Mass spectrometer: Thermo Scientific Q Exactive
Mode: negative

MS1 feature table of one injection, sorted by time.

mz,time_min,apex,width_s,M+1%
383.485,2.89,5.3e5,24,-
303.980,2.89,1.5e6,28,-
437.486,2.89,3.1e5,22,-
331.480,2.90,7.4e5,25,-
327.486,2.90,7.0e5,24,-
357.982,2.90,6.9e5,26,-
435.489,2.90,3.7e5,22,-
332.479,2.90,3.4e5,23,-
498.991,2.90,2.8e5,18,-
329.483,2.90,1.5e6,25,-
354.986,2.90,1.3e6,24,-
464.987,2.90,8.4e5,27,-
358.981,2.90,6.6e5,25,-
466.984,2.90,3.5e5,25,-
146.967,2.90,2.9e5,24,-
492.487,2.90,2.4e5,17,-
248.980,2.91,1.7e6,28,-
106.923,2.91,9.0e5,27,-
381.488,2.91,4.0e5,23,-
837.008,2.91,2.2e5,22,-
694.667,2.91,2.2e5,16,-
497.659,2.91,2.0e5,16,-
328.485,2.92,1.2e6,24,-
463.988,2.92,5.3e5,22,-
695.333,2.92,2.3e5,15,-
91.967,2.92,5.7e5,24,-
384.484,2.92,3.5e5,23,-
410.985,2.92,3.5e5,23,-
438.485,2.92,2.3e5,21,-
199.970,2.93,7.9e5,28,-
499.656,2.93,2.5e5,15,-
382.486,2.94,5.4e5,24,-
838.007,2.94,3.1e5,23,-
498.325,2.94,2.7e5,12,-
326.488,2.94,2.1e5,18,-
299.986,2.95,8.5e5,28,-
305.977,2.95,6.4e5,27,-
489.491,2.95,4.2e5,24,-
836.009,2.95,2.8e5,20,-
840.004,2.95,2.3e5,18,-
458.996,2.95,2.2e5,22,-
405.992,2.95,2.1e5,21,-
409.986,2.95,8.5e5,25,-
353.988,2.95,4.6e5,24,-
145.087,2.95,2.9e5,21,-
783.006,2.95,2.3e5,18,-
837.341,2.95,2.1e5,8,-
330.482,2.96,1.2e6,24,-
355.985,2.96,1.2e6,24,-
407.990,2.96,6.6e5,25,-
461.991,2.96,4.9e5,24,-
408.988,2.96,4.4e5,24,-
517.990,2.96,4.3e5,25,-
597.494,2.96,3.1e5,10,-
516.991,2.96,2.5e5,22,-
785.003,2.96,2.5e5,18,-
246.983,2.97,1.0e6,29,-
276.480,2.97,2.4e5,22,-
624.995,2.97,2.2e5,21,-
74.940,2.97,1.1e6,28,-
491.488,2.98,3.8e5,23,-
117.056,2.98,2.8e5,52,-
277.130,2.98,2.4e5,35,-
141.056,2.98,2.2e5,40,-
515.993,2.99,4.7e5,26,-
77.015,2.99,3.2e5,20,-
173.082,2.99,2.8e5,25,-
144.030,3.00,2.5e5,16,-
145.051,3.00,5.9e5,26,-
158.082,3.00,4.5e5,40,-
123.049,3.01,9.3e5,18,-
189.041,3.01,5.6e5,43,-
144.870,3.01,2.3e5,16,-
460.993,3.01,8.3e5,28,-
411.984,3.01,5.1e5,25,-
465.985,3.01,2.5e5,19,-
101.024,3.03,8.7e5,35,-
92.035,3.03,4.2e5,26,-
116.973,3.04,6.0e5,54,-
252.974,3.04,3.9e5,25,-
105.038,3.04,2.8e5,26,-
118.970,3.04,2.2e5,50,-
96.922,3.04,7.2e5,55,-
116.035,3.04,2.2e5,50,-
103.040,3.05,4.1e5,33,-
159.086,3.05,3.3e5,27,-
90.019,3.05,2.2e5,28,-
108.029,3.05,4.7e5,15,-
75.009,3.07,1.3e6,52,-
146.867,3.07,2.1e5,18,-
131.035,3.08,3.6e5,24,-
134.047,3.09,2.5e5,56,-
622.000,3.09,2.0e5,22,-
99.009,3.09,2.7e5,53,-
88.004,3.09,2.7e5,47,-
116.072,3.14,6.1e5,55,-
179.038,3.14,2.6e5,45,-
130.087,3.14,1.0e6,56,-
122.033,3.19,2.1e5,75,-
218.104,3.20,9.2e5,38,-
119.017,3.20,2.1e5,55,-
106.041,3.20,2.6e5,4,-
138.020,3.21,2.3e5,68,-
151.040,3.24,2.2e5,52,-
840.577,3.27,2.4e5,14,-
95.025,3.30,2.1e5,21,-
578.303,3.33,4.4e5,7,-
558.334,3.33,3.6e5,8,30
200.932,3.54,2.2e5,52,-
198.954,3.54,3.3e5,20,-
146.867,3.54,2.2e5,18,-
144.870,3.55,2.3e5,7,-
330.919,3.56,3.1e5,20,-
252.942,3.57,2.2e5,22,-
86.000,3.69,1.2e6,24,-
87.045,3.70,3.1e5,136,-
281.249,3.72,9.8e5,15,-
98.949,3.72,7.8e5,3,-
269.249,3.72,3.0e5,13,-
100.946,3.72,2.5e5,4,-
265.148,3.72,2.9e5,21,-
135.045,3.73,4.3e5,25,-
78.919,3.73,1.7e6,13,-
144.046,3.74,1.0e6,19,-
339.200,3.74,4.8e5,20,-
253.218,3.74,5.1e5,13,-
248.080,3.74,3.4e5,18,-
325.185,3.75,6.4e5,21,-
393.278,3.76,7.1e5,20,-
395.275,3.76,2.3e5,18,26
311.169,3.77,7.7e5,22,-
255.197,3.78,3.2e5,13,16
297.153,3.78,3.9e5,22,-
372.304,3.79,2.3e5,21,-
241.218,3.79,4.5e5,11,-
227.202,3.81,6.8e5,14,-
208.986,3.82,2.7e5,20,-
126.905,3.82,2.4e5,26,-
223.997,3.85,4.9e5,11,-
199.171,3.85,6.8e5,11,17
293.176,3.87,6.9e5,11,-
329.153,3.87,2.6e5,11,25
277.130,3.88,2.7e5,17,-
116.004,3.89,2.8e5,189,-
253.085,3.92,3.4e5,14,-
243.160,3.92,2.6e5,9,-
171.139,3.92,6.0e5,8,12
289.130,3.92,5.9e5,11,-
269.213,3.92,3.7e5,10,-
275.114,3.92,2.4e5,19,-
217.108,3.94,4.0e5,7,-
248.998,3.95,1.4e6,10,-
117.019,3.95,1.4e6,11,-
177.041,3.95,5.0e5,8,-
229.145,3.95,4.0e5,14,-
299.078,3.95,2.6e5,9,-
241.181,3.95,2.1e5,6,-
161.009,3.96,9.1e5,9,-
273.098,3.96,4.1e5,22,-
422.163,3.96,3.0e5,5,30
219.176,3.96,2.5e5,113,-
245.067,3.96,2.4e5,18,-
275.150,3.96,2.3e5,7,-
157.123,3.96,1.6e6,6,10
311.127,3.96,3.0e5,8,-
299.260,3.96,2.3e5,7,-
274.138,3.96,2.2e5,9,-
148.041,3.97,3.4e5,16,-
179.035,3.97,3.0e5,6,-
253.145,3.98,4.5e5,5,17
273.135,3.99,1.4e6,8,-
301.130,3.99,4.0e5,7,-
269.176,3.99,3.4e5,5,-
243.088,3.99,3.3e5,13,-
201.041,3.99,3.0e5,7,-
299.114,3.99,2.9e5,11,-
313.203,3.99,2.9e5,5,-
163.077,3.99,2.8e5,5,-
271.228,3.99,2.7e5,5,-
343.177,3.99,2.7e5,6,-
297.099,3.99,2.5e5,8,-
149.061,3.99,2.5e5,5,-
283.192,3.99,2.4e5,7,-
159.103,3.99,2.2e5,7,-
259.119,3.99,1.3e6,8,13
143.108,3.99,1.3e6,5,9
227.166,3.99,9.4e5,5,15
512.269,3.99,6.4e5,6,29
287.114,3.99,4.2e5,11,-
335.164,3.99,3.8e5,5,-
359.172,3.99,3.0e5,7,-
313.131,3.99,2.6e5,7,-
333.092,3.99,2.3e5,4,-
329.161,3.99,2.1e5,6,-
299.187,4.00,1.1e6,5,-
255.088,4.00,1.0e6,8,15
255.161,4.00,5.1e5,5,-
187.061,4.00,4.3e5,19,-
283.156,4.00,4.2e5,5,-
241.108,4.00,4.2e5,8,-
